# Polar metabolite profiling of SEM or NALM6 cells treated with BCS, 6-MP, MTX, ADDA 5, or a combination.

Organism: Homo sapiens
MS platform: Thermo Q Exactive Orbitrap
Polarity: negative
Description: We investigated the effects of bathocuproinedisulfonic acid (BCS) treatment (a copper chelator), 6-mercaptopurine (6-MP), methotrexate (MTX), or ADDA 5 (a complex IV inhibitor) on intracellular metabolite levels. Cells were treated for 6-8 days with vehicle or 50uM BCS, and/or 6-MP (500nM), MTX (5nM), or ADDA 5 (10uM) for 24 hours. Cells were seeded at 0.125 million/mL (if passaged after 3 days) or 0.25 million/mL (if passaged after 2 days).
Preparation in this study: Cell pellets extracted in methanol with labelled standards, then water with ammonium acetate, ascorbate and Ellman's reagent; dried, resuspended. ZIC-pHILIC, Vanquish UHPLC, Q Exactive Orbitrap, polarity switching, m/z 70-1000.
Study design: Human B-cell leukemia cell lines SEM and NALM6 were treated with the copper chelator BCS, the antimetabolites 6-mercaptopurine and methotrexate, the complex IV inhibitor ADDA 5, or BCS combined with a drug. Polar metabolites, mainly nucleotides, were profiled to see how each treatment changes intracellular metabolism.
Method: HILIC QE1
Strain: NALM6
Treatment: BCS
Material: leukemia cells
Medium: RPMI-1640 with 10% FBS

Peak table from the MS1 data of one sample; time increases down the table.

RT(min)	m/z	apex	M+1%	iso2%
10.58	382.966	3.8e5	-	-
10.58	317.015	3.4e5	-	-
10.61	106.996	3.6e6	-	-
10.61	422.039	3.1e6	-	-
10.61	123.999	2.5e6	8	-
10.61	201.052	1.0e6	-	-
10.61	135.025	8.1e5	-	-
10.61	212.075	4.8e5	-	-
10.64	127.999	4.3e6	4	-
10.64	154.015	1.9e6	-	-
10.64	335.017	1.2e6	-	-
10.64	155.000	1.1e6	-	-
10.64	157.026	1.0e6	-	-
10.64	341.073	9.7e5	12	-
10.64	135.036	9.6e5	-	-
10.64	259.985	4.9e5	-	-
10.64	245.972	4.8e5	-	-
10.64	293.176	4.8e5	-	-
10.64	367.052	4.6e5	-	-
10.64	426.938	4.2e5	-	-
10.64	391.033	3.4e5	-	-
10.67	188.020	1.9e6	-	-
10.67	206.031	1.7e6	-	-
10.67	170.010	8.3e5	-	-
10.67	275.014	4.3e5	17	-
10.67	237.026	3.8e5	-	-
10.67	364.053	3.7e5	-	-
10.72	334.011	4.8e6	-	-
10.72	404.028	4.3e6	16	-
10.72	306.986	4.1e6	12	-
10.72	246.991	2.1e6	9	-
10.72	263.022	1.2e6	10	-
10.72	334.023	1.1e6	-	-
10.72	403.032	1.1e6	-	-
10.72	149.009	1.1e6	-	-
10.72	421.043	1.0e6	-	-
10.72	316.012	9.8e5	-	-
10.72	319.012	7.3e5	-	-
10.72	245.994	6.0e5	-	-
10.72	261.967	5.2e5	-	-
10.72	365.017	4.5e5	-	-
10.72	291.017	3.9e5	-	-
10.72	333.027	3.7e5	-	-
10.72	368.977	3.5e5	-	-
10.77	135.025	5.6e5	-	-
10.77	235.046	4.2e5	-	-
10.83	174.017	9.7e5	-	-
10.83	154.975	5.9e5	-	-
10.85	106.996	3.4e6	-	-
10.85	517.998	1.3e6	24	-
10.85	155.000	8.7e5	-	-
10.85	383.017	6.5e5	23	11
10.85	288.976	5.9e5	-	-
10.85	184.986	5.0e5	-	-
10.85	106.041	4.5e5	-	-
10.85	379.966	3.9e5	21	-
10.85	229.977	3.6e5	-	-
10.91	578.960	2.9e6	25	-
10.91	424.043	2.0e6	-	-
10.91	313.005	1.4e6	-	-
10.91	337.023	1.3e6	12	-
10.91	237.026	4.2e5	-	-
10.96	426.058	1.5e6	-	-
10.96	406.044	9.5e5	12	15
10.96	100.988	9.1e5	-	-
10.96	424.055	8.4e5	-	-
10.96	267.036	8.2e5	7	-
10.96	409.044	5.7e5	-	-
10.96	546.988	5.5e5	26	4
10.96	312.008	3.6e5	-	-
10.98	441.051	4.1e5	-	-
11.02	137.036	4.2e5	-	-
11.04	304.000	1.4e6	-	-
11.04	233.011	1.2e6	9	-
11.04	242.031	6.8e5	-	-
11.04	161.027	4.1e5	-	-
11.04	173.026	3.5e5	-	-
11.04	232.015	3.5e5	-	-
11.07	133.014	2.8e6	5	-
11.07	263.022	1.7e6	8	-
11.07	128.968	1.6e6	-	-
11.07	322.972	1.6e6	7	-
11.07	362.085	1.4e6	16	-
11.07	290.949	1.3e6	15	22
11.07	132.995	1.2e6	-	-
11.07	110.970	1.2e6	-	-
11.07	202.942	1.2e6	-	-
11.07	289.001	1.1e6	-	-
11.07	245.011	1.1e6	8	22
11.07	155.000	9.9e5	-	-
11.07	235.027	9.8e5	-	-
11.07	336.058	9.2e5	-	-
11.07	296.026	9.0e5	2	-
11.07	201.052	8.6e5	-	-
11.07	200.966	8.5e5	-	-
11.07	278.016	8.5e5	15	-
11.07	204.980	8.5e5	-	-
11.07	299.917	6.9e5	21	-
11.07	154.948	6.8e5	-	-
11.07	226.933	6.8e5	-	-
11.07	200.953	6.3e5	-	-
11.07	321.009	6.3e5	14	25
11.07	221.939	6.0e5	-	-
11.07	340.982	6.0e5	-	-
11.07	234.903	5.7e5	-	-
11.07	300.914	5.0e5	-	-
11.07	262.026	4.7e5	-	-
11.07	418.960	4.4e5	4	-
11.07	286.002	4.1e5	-	-
11.07	261.006	3.8e5	-	-
11.07	277.018	3.7e5	-	-
11.07	149.955	3.7e5	-	-
11.07	382.966	3.7e5	-	-
11.07	410.991	3.5e5	7	-
11.13	245.011	8.1e5	-	-
11.13	169.014	7.7e5	-	-
11.13	100.988	7.2e5	-	-
11.13	226.933	6.3e5	-	-
11.13	320.991	5.8e5	-	-
11.13	222.936	5.0e5	-	-
11.13	221.939	4.9e5	-	-
11.13	304.012	4.8e5	18	-
11.13	324.899	3.8e5	-	-
11.13	305.063	3.7e5	-	-
11.21	105.019	4.8e6	-	-
11.21	289.001	1.5e6	8	-
11.21	235.010	1.1e6	-	-
11.21	137.036	5.9e5	-	-
11.21	588.076	5.7e5	-	-
11.21	221.939	5.1e5	-	-
11.21	286.002	4.7e5	-	-
11.21	288.005	3.7e5	-	-
11.21	277.001	3.6e5	-	-
11.21	273.007	3.5e5	-	-
11.26	289.001	1.2e6	-	-
11.26	335.063	9.4e5	-	-
11.26	263.022	7.3e5	-	-
11.26	210.973	6.5e5	-	-
11.26	233.011	5.3e5	-	-
11.26	286.002	4.3e5	-	-
11.26	364.053	3.7e5	16	-
11.34	127.004	3.3e6	-	-
11.34	235.010	2.0e6	9	-
11.34	231.015	4.2e5	-	-
11.34	452.083	3.4e5	-	-
11.37	145.014	3.9e6	-	-
11.37	96.960	1.6e6	-	-
11.37	174.017	1.4e6	-	-
11.37	134.047	1.1e6	-	-
11.37	73.017	1.1e6	-	-
11.37	142.015	6.0e5	-	-
11.37	144.007	5.8e5	-	-
11.37	128.012	4.9e5	-	-
11.37	180.028	3.9e5	-	-
11.37	150.018	3.6e5	-	-
11.40	106.996	3.5e6	-	-
11.40	123.009	1.8e6	-	-
11.40	288.950	4.3e5	-	-
11.42	106.041	3.7e5	-	-
11.48	186.005	7.6e5	-	-
11.50	216.015	4.3e6	8	-
11.50	123.009	3.2e6	7	-
11.50	124.017	2.0e6	6	-
11.50	125.025	2.0e6	7	-
11.50	116.983	1.6e6	-	-
11.50	270.992	8.2e5	11	5
11.61	101.025	2.2e6	4	-
11.61	73.017	1.3e6	-	-
11.61	174.017	9.8e5	-	-
11.67	207.015	2.8e6	-	-
11.67	163.025	2.2e6	-	-
11.67	111.009	2.2e6	-	-
11.67	482.962	4.5e5	-	-
11.69	310.989	3.7e5	-	-
11.69	335.017	1.1e6	-	-
11.69	290.968	6.0e5	7	-
11.69	582.980	3.9e5	-	-
11.72	306.986	2.8e6	-	-
11.72	257.982	2.2e6	14	21
11.72	197.977	4.6e5	-	-
11.72	153.989	4.4e5	-	-
11.72	604.071	3.9e5	-	-
11.80	88.004	1.4e6	-	-
11.80	168.991	1.1e6	-	-
11.80	153.990	9.3e5	-	-
11.80	154.002	8.7e5	-	-
11.80	197.994	7.4e5	-	-
11.80	197.996	6.8e5	-	-
11.80	247.010	3.8e5	-	-
11.83	152.989	2.2e6	-	-
11.83	198.986	7.4e5	-	-
11.86	110.991	4.0e6	6	6
11.86	257.982	1.6e6	18	-
11.86	197.977	1.2e6	-	-
11.86	153.991	1.2e6	-	-
11.86	458.903	1.0e6	-	-
11.86	124.994	4.6e5	-	-
11.86	360.972	4.3e5	-	-
11.86	259.023	3.8e5	-	-
11.86	382.063	3.4e5	-	-
11.88	111.009	2.3e6	-	-
11.88	98.490	3.8e5	-	-
11.94	169.992	4.4e6	-	-
11.94	306.986	3.8e6	13	9
11.94	108.000	3.6e6	-	-
11.94	138.020	3.3e6	-	-
11.94	136.994	3.2e6	-	-
11.94	108.992	2.8e6	-	-
11.94	122.991	2.2e6	-	-
11.94	138.986	2.1e6	-	-
11.94	139.994	2.1e6	-	-
11.94	125.007	1.8e6	-	-
11.94	458.903	1.7e6	15	48
11.94	135.986	1.6e6	-	-
11.94	335.017	1.4e6	-	-
11.94	168.984	1.3e6	-	-
11.94	396.961	1.3e6	32	1
11.94	154.996	1.2e6	-	-
11.94	151.994	9.6e5	-	-
11.94	335.063	8.5e5	-	-
11.94	197.003	7.7e5	-	-
11.94	382.966	7.4e5	-	-
11.94	319.031	6.5e5	18	-
11.94	229.977	6.4e5	-	-
11.94	364.991	6.3e5	-	-
11.94	107.991	6.0e5	-	-
11.94	219.969	5.7e5	-	-
11.94	226.018	5.7e5	-	-
11.94	185.987	5.6e5	-	-
11.94	107.996	5.3e5	-	-
11.94	410.961	4.9e5	-	-
11.94	259.985	4.8e5	-	-
11.94	502.879	4.7e5	-	-
11.94	167.989	4.6e5	-	-
11.94	108.004	4.5e5	-	-
11.94	126.986	4.4e5	-	-
11.94	548.993	4.4e5	-	-
11.94	154.994	4.3e5	-	-
11.94	313.005	4.1e5	-	-
11.94	400.976	4.1e5	-	-
11.94	504.879	3.9e5	-	-
11.94	161.036	3.7e5	-	-
11.94	275.014	3.4e5	17	-
11.94	449.058	3.4e5	-	-
11.97	154.981	3.5e5	-	-
12.02	337.042	4.7e5	14	1
12.02	461.058	3.6e5	-	-
12.10	304.079	3.0e6	11	2
12.10	73.017	1.8e6	-	-
12.10	174.017	1.2e6	-	-
12.10	103.004	1.1e6	-	-
12.10	286.069	1.1e6	11	1
12.10	144.007	5.5e5	-	-
12.10	180.028	4.0e5	-	-
12.13	245.972	1.5e6	8	2
12.13	261.967	7.7e5	-	-
12.13	410.961	4.2e5	13	7
12.15	123.999	3.2e6	-	-
12.26	315.995	6.4e5	-	-
12.32	315.995	7.5e5	-	-
12.34	129.020	3.9e6	-	-
12.34	88.988	2.7e6	-	-
12.34	127.004	2.0e6	-	-
12.34	80.965	7.6e5	-	-
12.34	256.956	3.9e5	10	-
12.37	145.014	2.1e6	-	-
12.37	101.025	1.3e6	5	-
12.37	172.025	6.7e5	-	-
12.40	110.025	1.0e6	-	-
12.40	96.970	7.2e5	-	-
12.40	76.970	3.4e5	-	-
12.48	361.042	2.8e6	14	3
12.48	141.019	5.9e5	-	-
12.56	271.473	3.9e5	-	-
12.59	135.030	4.2e6	-	-
12.59	127.004	1.8e6	-	-
12.61	521.984	1.1e6	12	-
12.61	337.042	7.7e5	13	5
12.61	543.953	5.1e5	23	-
12.62	219.015	3.6e5	-	-
12.67	229.959	3.7e5	11	-
12.73	347.026	2.1e6	12	3
12.73	106.996	1.7e6	-	-
12.78	127.004	1.8e6	-	-
12.78	143.976	7.9e5	-	-
12.81	187.966	1.2e6	6	-
12.83	73.017	7.9e5	-	-
12.83	76.988	4.2e5	-	-
12.92	135.030	4.0e6	-	-
12.92	129.020	3.2e6	-	-
12.92	175.025	3.0e6	-	-
12.92	145.014	2.3e6	-	-
12.92	88.988	2.2e6	2	-
12.92	117.019	7.7e5	6	-
12.94	161.009	3.9e5	-	-
13.00	155.018	5.6e5	-	-
13.00	124.017	3.4e5	-	-
13.03	138.020	1.6e6	-	-
13.05	127.004	2.6e6	-	-
13.05	337.042	4.0e5	12	-
13.19	73.017	1.1e6	-	-
13.19	76.988	3.9e5	-	-
13.24	595.994	3.7e5	31	7
13.38	138.020	1.5e6	-	-
13.44	289.021	3.4e6	11	2
13.49	320.063	4.3e6	-	-
13.49	335.063	3.5e5	11	-
13.52	302.052	2.3e6	11	2
13.52	73.017	5.9e5	-	-
13.52	240.052	5.3e5	13	-
13.52	342.045	4.0e5	10	-
13.52	216.052	3.5e5	-	-
13.54	321.066	4.6e5	18	-
13.65	538.954	3.4e5	27	12
13.79	319.013	9.0e5	-	-
13.79	347.026	5.6e5	13	4
13.90	88.988	1.3e6	-	-
13.90	89.025	5.5e5	-	-
13.93	175.025	2.4e6	-	-
13.93	335.009	6.7e5	-	-
14.06	173.105	3.8e6	6	-
14.06	131.083	9.1e5	7	-
14.06	183.113	5.3e5	-	-
14.06	89.025	5.2e5	-	-
14.09	232.925	3.9e5	-	-
14.15	73.017	7.0e5	-	-
14.20	111.009	6.9e5	-	-
14.31	251.016	6.6e5	-	-
14.36	88.988	1.7e6	-	-
14.36	194.906	3.8e5	-	-
14.39	135.030	3.2e6	-	-
14.39	175.025	1.9e6	-	-
14.39	335.017	1.3e6	-	-
14.39	229.977	1.1e6	8	5
14.39	185.987	7.9e5	-	-
14.42	214.000	2.8e6	-	-
14.42	89.025	6.9e5	-	-
14.42	73.017	4.2e5	-	-
14.64	145.014	2.3e6	-	-
14.77	127.004	1.0e6	-	-
14.86	111.009	7.7e5	8	-
14.88	135.030	3.5e6	-	-
14.88	129.020	2.3e6	-	-
14.88	88.988	1.4e6	-	-
14.88	127.004	1.1e6	-	-
14.88	101.025	7.5e5	-	-
14.88	75.009	6.3e5	-	-
14.91	73.017	5.0e5	-	-
14.97	94.981	5.0e6	-	-
14.97	381.971	1.1e6	-	-
14.97	80.965	7.4e5	-	-
14.97	89.025	7.1e5	-	-
15.02	390.032	4.3e5	-	-
15.16	129.020	1.9e6	-	-
15.23	378.989	3.0e6	13	5
15.23	426.955	1.1e6	18	-
15.24	322.981	6.0e5	-	-
15.24	291.009	4.2e5	13	8
15.27	73.017	6.2e5	-	-
15.32	103.004	5.0e5	-	-
15.32	76.988	4.2e5	-	-
15.38	135.030	2.9e6	-	-
15.49	88.988	1.4e6	-	-
15.49	101.025	8.4e5	-	-
15.49	80.965	8.2e5	-	-
15.49	88.004	8.0e5	-	-
15.49	75.009	6.2e5	-	-
15.51	135.030	3.9e6	-	-
15.51	138.020	1.8e6	-	-
15.51	145.014	1.6e6	-	-
15.51	127.004	1.3e6	-	-
15.76	145.014	1.6e6	-	-
15.76	127.004	1.2e6	-	-
15.76	251.016	5.4e5	-	-
15.76	257.982	5.0e5	14	-
15.90	145.014	1.6e6	-	-
15.90	127.004	1.0e6	-	-
15.90	75.009	5.7e5	-	-
16.00	389.476	1.2e6	37	-
16.01	170.010	1.3e6	7	-
16.01	779.960	7.5e5	29	23
16.03	363.978	5.0e6	14	5
16.03	275.014	3.6e5	17	7
16.17	73.017	5.3e5	-	-
16.20	88.988	1.5e6	-	-
16.39	135.030	4.5e6	-	-
16.39	214.000	3.7e6	-	-
16.39	175.025	2.8e6	5	-
16.39	306.986	2.7e6	12	1
16.39	129.020	2.2e6	-	-
16.39	145.014	2.1e6	-	-
16.39	335.017	1.9e6	14	9
16.39	172.958	1.6e6	-	-
16.39	88.988	1.4e6	3	-
16.39	127.004	1.4e6	-	-
16.39	116.929	1.3e6	-	-
16.39	80.965	8.8e5	-	-
16.39	293.176	7.0e5	15	-
16.39	251.016	6.4e5	-	-
16.39	232.925	5.0e5	-	-
